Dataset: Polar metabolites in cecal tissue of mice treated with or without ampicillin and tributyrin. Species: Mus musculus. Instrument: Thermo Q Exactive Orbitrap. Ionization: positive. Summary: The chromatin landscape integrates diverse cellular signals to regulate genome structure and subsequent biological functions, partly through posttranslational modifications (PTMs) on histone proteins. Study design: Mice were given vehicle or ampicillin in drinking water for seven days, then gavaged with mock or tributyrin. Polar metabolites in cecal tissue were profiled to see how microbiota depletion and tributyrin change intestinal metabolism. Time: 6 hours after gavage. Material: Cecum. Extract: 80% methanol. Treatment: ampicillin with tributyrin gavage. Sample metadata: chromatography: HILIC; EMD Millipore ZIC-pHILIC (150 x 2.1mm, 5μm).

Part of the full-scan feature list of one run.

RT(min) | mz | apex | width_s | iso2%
12.11 | 123.044 | 2.8e5 | 12 | -
12.11 | 281.107 | 1.7e5 | 12 | -
12.11 | 274.187 | 1.5e5 | 13 | -
12.11 | 145.100 | 1.4e5 | 12 | -
12.11 | 242.019 | 1.2e5 | 17 | -
12.11 | 147.044 | 1.1e5 | 15 | -
12.11 | 69.033 | 7.1e4 | 12 | -
12.11 | 229.118 | 6.1e4 | 15 | -
12.11 | 463.133 | 2.1e5 | 23 | 7
12.11 | 565.156 | 1.7e5 | 17 | 7
12.11 | 447.159 | 1.6e5 | 19 | 4
12.11 | 587.137 | 9.9e4 | 15 | 7
12.14 | 368.127 | 7.0e5 | 19 | -
12.14 | 258.108 | 4.1e5 | 15 | -
12.14 | 72.977 | 2.5e5 | 27 | -
12.14 | 252.048 | 2.4e5 | 66 | -
12.14 | 174.085 | 1.9e5 | 13 | -
12.14 | 191.105 | 1.7e5 | 13 | -
12.14 | 150.112 | 1.5e5 | 100 | -
12.14 | 272.134 | 1.5e5 | 15 | -
12.14 | 102.055 | 1.3e5 | 68 | -
12.14 | 236.073 | 1.0e5 | 17 | -
12.14 | 390.109 | 9.9e4 | 12 | -
12.14 | 202.107 | 9.8e4 | 17 | -
12.14 | 278.613 | 9.5e4 | 17 | -
12.14 | 223.108 | 9.0e4 | 13 | -
12.14 | 129.054 | 8.6e4 | 15 | -
12.14 | 183.078 | 8.2e4 | 12 | -
12.14 | 230.114 | 7.8e4 | 15 | -
12.14 | 433.089 | 7.2e4 | 12 | -
12.14 | 105.068 | 7.2e4 | 15 | -
12.14 | 406.083 | 6.8e4 | 17 | -
12.14 | 254.113 | 6.6e4 | 8 | -
12.14 | 120.093 | 6.0e4 | 19 | -
12.17 | 167.093 | 7.0e5 | 21 | -
12.17 | 124.039 | 4.3e5 | 23 | -
12.17 | 130.086 | 3.2e5 | 112 | -
12.17 | 58.065 | 2.8e5 | 8 | -
12.17 | 140.054 | 2.7e5 | 27 | -
12.17 | 117.102 | 1.9e5 | 25 | -
12.17 | 172.119 | 1.6e5 | 10 | -
12.17 | 226.045 | 1.4e5 | 17 | -
12.17 | 255.107 | 1.2e5 | 19 | -
12.17 | 73.076 | 7.5e4 | 8 | -
12.17 | 324.138 | 6.7e4 | 15 | -
12.18 | 556.219 | 1.2e5 | 15 | -
12.18 | 488.178 | 1.1e5 | 19 | -
12.20 | 90.055 | 6.1e5 | 10 | -
12.20 | 244.094 | 4.2e5 | 17 | -
12.20 | 138.068 | 3.9e5 | 10 | -
12.20 | 112.087 | 3.3e5 | 14 | -
12.20 | 79.021 | 2.7e5 | 67 | -
12.20 | 102.091 | 2.3e5 | 50 | -
12.20 | 102.102 | 1.7e5 | 10 | -
12.20 | 228.182 | 1.5e5 | 10 | -
12.20 | 116.107 | 1.5e5 | 14 | -
12.20 | 213.123 | 1.4e5 | 12 | -
12.20 | 132.113 | 1.2e5 | 10 | -
12.20 | 118.122 | 1.1e5 | 49 | -
12.20 | 122.063 | 1.0e5 | 10 | -
12.20 | 303.166 | 9.1e4 | 10 | -
12.20 | 93.056 | 7.0e4 | 6 | -
12.20 | 121.076 | 5.9e4 | 8 | -
12.23 | 124.087 | 1.3e5 | 58 | -
12.23 | 251.061 | 1.1e5 | 29 | -
12.23 | 261.144 | 1.1e5 | 25 | -
12.23 | 202.228 | 6.5e4 | 14 | -
12.23 | 115.086 | 6.3e4 | 45 | -
12.23 | 147.113 | 5.9e4 | 35 | -
12.27 | 300.165 | 5.8e5 | 12 | -
12.27 | 284.197 | 3.5e5 | 14 | -
12.27 | 257.153 | 1.5e5 | 17 | -
12.27 | 119.118 | 9.4e4 | 25 | -
12.27 | 339.264 | 7.2e4 | 14 | -
12.30 | 258.097 | 3.0e5 | 19 | -
12.30 | 168.065 | 2.3e5 | 14 | -
12.30 | 431.202 | 1.4e5 | 10 | -
12.30 | 197.103 | 1.0e5 | 21 | -
12.33 | 192.123 | 6.4e4 | 17 | -
12.36 | 58.065 | 3.4e5 | 14 | -
12.36 | 184.072 | 1.3e5 | 12 | -
12.36 | 353.197 | 7.5e4 | 10 | -
12.40 | 164.092 | 4.5e5 | 14 | -
12.40 | 102.128 | 3.6e5 | 27 | -
12.40 | 278.123 | 3.2e5 | 25 | -
12.40 | 132.065 | 2.8e5 | 16 | -
12.40 | 157.061 | 2.6e5 | 12 | -
12.40 | 161.092 | 1.8e5 | 27 | -
12.40 | 176.128 | 1.7e5 | 17 | -
12.40 | 236.149 | 1.6e5 | 33 | -
12.40 | 178.100 | 1.4e5 | 14 | -
12.40 | 204.123 | 8.5e4 | 70 | -
12.40 | 174.112 | 7.8e4 | 74 | -
12.40 | 246.108 | 7.2e4 | 25 | -
12.40 | 301.150 | 6.6e4 | 10 | -
12.40 | 157.097 | 6.6e4 | 68 | -
12.40 | 148.076 | 6.5e4 | 14 | -
12.40 | 239.150 | 6.4e4 | 19 | -
12.40 | 110.008 | 6.1e4 | 33 | -
12.40 | 169.046 | 6.1e4 | 33 | -
